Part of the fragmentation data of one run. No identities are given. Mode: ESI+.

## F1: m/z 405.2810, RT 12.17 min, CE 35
288.252: 100
289.237: 87
388.303: 2

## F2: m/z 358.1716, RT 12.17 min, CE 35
340.208: 100
341.186: 52
244.173: 30
147.034: 9
212.064: 6
324.208: 5
323.235: 5
130.026: 2

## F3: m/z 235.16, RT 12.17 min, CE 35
117.941: 100
132.052: 6

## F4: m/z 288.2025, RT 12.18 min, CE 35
271.213: 100
175.083: 43
272.188: 33
270.259: 22
229.159: 16
157.040: 12
253.214: 11
156.076: 9
158.011: 8
176.085: 7
254.189: 7
228.142: 6
140.059: 3

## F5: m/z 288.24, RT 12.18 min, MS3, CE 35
271.299: 100
175.034: 42
270.211: 26
229.234: 17
253.192: 15
156.038: 12
228.108: 8
157.005: 8
158.027: 6
254.178: 3
140.035: 3
225.082: 3

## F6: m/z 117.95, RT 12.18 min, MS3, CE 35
58.859: 100

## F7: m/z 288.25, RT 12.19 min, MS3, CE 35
271.379: 100
270.670: 97
175.095: 72
253.269: 26
229.236: 25
228.290: 18
272.356: 12
156.134: 12
157.154: 11
158.072: 10
139.866: 8
211.161: 5
254.343: 4
237.056: 3

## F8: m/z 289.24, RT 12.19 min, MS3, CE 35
272.250: 100
271.182: 30
176.119: 25
175.094: 19
254.218: 17
156.995: 13
230.222: 11
158.082: 9
229.239: 7
156.016: 5
159.062: 4
255.176: 4
226.177: 4
228.538: 3
212.104: 2

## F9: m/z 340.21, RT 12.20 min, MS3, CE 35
323.273: 100
322.331: 36
306.237: 28
305.159: 18
264.154: 17

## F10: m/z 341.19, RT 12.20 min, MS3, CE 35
324.213: 100
323.168: 15
282.106: 12
299.188: 9
264.146: 6
195.118: 6
306.177: 6
313.323: 3
254.100: 3
244.284: 2
305.159: 2

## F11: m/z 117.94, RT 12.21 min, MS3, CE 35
58.837: 100
57.812: 80
100.876: 56

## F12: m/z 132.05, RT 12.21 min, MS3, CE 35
125.480: 100

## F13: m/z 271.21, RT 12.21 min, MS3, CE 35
228.151: 100
254.260: 47
225.242: 26
157.964: 17
156.046: 16
212.142: 9
208.104: 5
140.006: 4
210.230: 4
111.973: 3
253.574: 3
211.105: 3
229.160: 2
182.123: 2
226.330: 2

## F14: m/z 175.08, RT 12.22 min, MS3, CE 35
158.054: 100
156.968: 81
116.018: 37
130.055: 28
59.955: 18
140.049: 6
111.950: 5
114.268: 3
69.946: 3

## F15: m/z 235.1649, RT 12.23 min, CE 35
117.954: 100
132.077: 6

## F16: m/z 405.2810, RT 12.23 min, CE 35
289.254: 100
288.231: 55
388.164: 3

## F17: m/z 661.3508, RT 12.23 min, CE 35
458.333: 100
515.378: 95
359.210: 51
644.478: 49
643.354: 41
497.429: 27
414.190: 20
432.261: 19
385.262: 18
544.449: 16
626.406: 16
396.211: 12
440.303: 11
625.370: 9
329.305: 9
442.325: 9
341.304: 9
386.266: 8
608.521: 8
617.454: 7
405.380: 7
533.363: 7
230.064: 7
424.325: 6
496.375: 6
286.126: 5
423.250: 5
430.330: 5
368.163: 5
303.171: 5
323.228: 4
357.276: 4
404.437: 4
480.410: 4
324.119: 4
642.336: 4

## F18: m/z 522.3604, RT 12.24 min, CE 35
504.249: 100
405.196: 97
486.441: 53
505.236: 48
512.729: 48
513.988: 38
458.433: 30
357.135: 18
513.339: 15
417.388: 12
390.127: 11
464.563: 11
253.022: 11
393.312: 11
377.394: 11
407.494: 9
325.070: 9
478.363: 9
431.469: 9
244.253: 9
360.122: 8
389.267: 8
487.293: 8
322.292: 8
459.679: 7
403.348: 7
194.981: 7
481.729: 7
468.358: 6
462.052: 6
385.782: 6
402.171: 6
301.356: 6
399.027: 5
257.042: 5
374.165: 5

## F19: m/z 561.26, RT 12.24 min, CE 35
446.303: 100
544.428: 8
543.339: 7
472.281: 5
490.372: 5
343.221: 5
542.368: 4
219.195: 3
375.325: 3
444.419: 3
526.414: 3
455.352: 2
474.447: 2

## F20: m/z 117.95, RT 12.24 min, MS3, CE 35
59.005: 100
57.530: 53

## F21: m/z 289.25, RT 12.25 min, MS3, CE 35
272.214: 100
271.279: 37
175.159: 22
176.161: 21
254.191: 15
230.168: 15
229.092: 12
157.119: 10
158.065: 6
159.032: 5
156.087: 4
140.979: 2
255.232: 2

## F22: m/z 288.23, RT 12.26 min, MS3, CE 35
271.264: 100
175.087: 48
270.354: 23
229.133: 12
253.293: 12
157.065: 9
156.109: 9
228.172: 9
158.099: 6
272.321: 4
254.285: 3

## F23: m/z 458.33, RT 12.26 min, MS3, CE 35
440.385: 100
329.312: 74
385.218: 33
341.305: 33
422.326: 25
394.488: 16
414.397: 14
359.199: 11
396.435: 10
230.243: 9
412.447: 9
357.314: 9
415.480: 8
405.341: 7
397.222: 7
356.272: 6
268.097: 6
323.397: 6
423.162: 5
339.480: 5
378.256: 4
430.252: 4
212.031: 4
423.770: 3
258.956: 3
195.400: 3
285.066: 3
312.251: 2
306.300: 2
258.155: 2

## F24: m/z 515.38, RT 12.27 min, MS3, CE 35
497.390: 100
386.310: 35
479.332: 19
424.211: 16
442.353: 13
414.360: 12
287.293: 10
471.264: 8
341.432: 7
398.182: 7
453.207: 7
416.061: 6
387.439: 5
451.495: 5
461.882: 4
380.181: 4
323.241: 4
469.166: 3
418.327: 3
270.119: 3
368.445: 3
297.068: 3
444.190: 2
426.371: 2
430.317: 2

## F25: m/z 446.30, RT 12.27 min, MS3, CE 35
375.255: 100
211.085: 75
411.332: 69
357.238: 61
228.096: 56
429.380: 33
358.218: 29
340.230: 29
329.309: 22
201.152: 16
428.342: 13
412.371: 12
219.047: 10
323.232: 9
168.938: 8
246.243: 7
274.205: 6
352.363: 6
312.216: 6
339.523: 4
227.169: 4
186.196: 4
194.027: 3
295.208: 3
368.306: 3
298.214: 3
376.255: 2
168.147: 2
315.273: 2
269.461: 2
229.067: 2

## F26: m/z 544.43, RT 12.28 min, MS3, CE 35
446.435: 100
500.372: 16
326.313: 13
358.263: 7
411.370: 6
455.391: 6
473.399: 4
526.867: 4
398.265: 3
427.414: 2
525.803: 2

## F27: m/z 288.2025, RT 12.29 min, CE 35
271.201: 100
175.054: 39
270.161: 24
253.222: 16
229.221: 14
156.044: 8
157.036: 8
228.135: 7
158.011: 6
254.286: 3
140.039: 3
279.133: 2

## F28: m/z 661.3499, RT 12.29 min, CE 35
515.407: 100
458.348: 98
644.485: 46
643.410: 41
359.339: 38
497.293: 24
385.265: 19
626.452: 18
414.362: 12
341.185: 12
440.320: 11
625.275: 11
432.295: 9
442.309: 9
329.237: 8
204.110: 8
608.462: 7
386.204: 7
642.760: 6
413.721: 6
544.445: 6
617.581: 6
423.352: 5
424.287: 5
430.271: 5
367.190: 4
533.497: 4
286.152: 4
480.358: 4
496.296: 4
267.978: 4
441.328: 4
607.302: 3
553.298: 3
303.246: 3
560.418: 3

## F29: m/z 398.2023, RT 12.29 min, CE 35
156.059: 100
363.266: 47
380.222: 44
362.197: 19
285.165: 15
267.186: 7
389.301: 4
251.195: 3
295.241: 3

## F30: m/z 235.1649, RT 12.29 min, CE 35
117.927: 100
132.050: 8

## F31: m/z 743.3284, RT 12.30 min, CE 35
486.283: 100
593.345: 34
725.265: 28
354.256: 17
469.196: 11
611.488: 8
708.280: 5
707.345: 5
726.503: 5
576.312: 2

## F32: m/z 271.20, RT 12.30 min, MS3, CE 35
228.242: 100
254.194: 36
225.239: 26
156.080: 22
158.116: 21
111.954: 4
210.228: 4
211.123: 3
157.506: 3
208.148: 3
139.997: 2
226.241: 2

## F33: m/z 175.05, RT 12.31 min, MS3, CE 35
158.064: 100
157.097: 96
115.951: 47
130.013: 46
59.926: 9
111.937: 6
114.061: 3

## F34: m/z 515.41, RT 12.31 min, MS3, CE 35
497.373: 100
386.303: 30
479.335: 14
442.245: 14
341.358: 14
287.348: 12
414.427: 9
424.285: 8
480.480: 7
398.330: 6
396.449: 6
271.302: 6
487.442: 6
369.226: 5
470.387: 5
230.216: 4
453.471: 3
343.138: 3
315.491: 3
351.361: 3
380.119: 2
433.510: 2
471.597: 2
359.276: 2
258.051: 2

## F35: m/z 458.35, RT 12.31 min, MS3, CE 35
440.317: 100
329.329: 83
385.233: 37
422.338: 24
414.220: 14
396.170: 12
394.147: 11
230.266: 10
367.257: 10
357.140: 9
359.227: 9
441.016: 7
405.289: 6
323.205: 6
293.319: 5
341.165: 5
311.403: 4
356.355: 4
397.168: 4
378.406: 3
169.116: 3
205.242: 3
312.126: 3
339.489: 2

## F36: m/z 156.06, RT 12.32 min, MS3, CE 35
109.984: 100

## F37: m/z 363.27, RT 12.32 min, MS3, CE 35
319.309: 100
345.201: 49
301.045: 19
275.332: 16
317.225: 11
224.993: 6
219.227: 3
265.229: 3
190.181: 3
122.056: 3
273.235: 3
208.336: 2
181.308: 2
298.927: 2

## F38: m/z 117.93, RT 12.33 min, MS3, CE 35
58.866: 100

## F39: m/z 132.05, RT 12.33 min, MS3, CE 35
55.760: 100

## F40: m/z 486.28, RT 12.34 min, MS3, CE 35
469.253: 100
354.230: 51
261.125: 36
243.128: 23
226.038: 19
244.092: 17
451.464: 5
372.104: 5
226.931: 5
468.268: 4
399.227: 4
389.192: 3
180.948: 2
257.241: 2

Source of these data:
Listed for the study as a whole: food metagenome, blank sample
Acquired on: LTQ-FT (Thermo Fisher Scientific)
Run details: organism: food metagenome; food: Natto
Project: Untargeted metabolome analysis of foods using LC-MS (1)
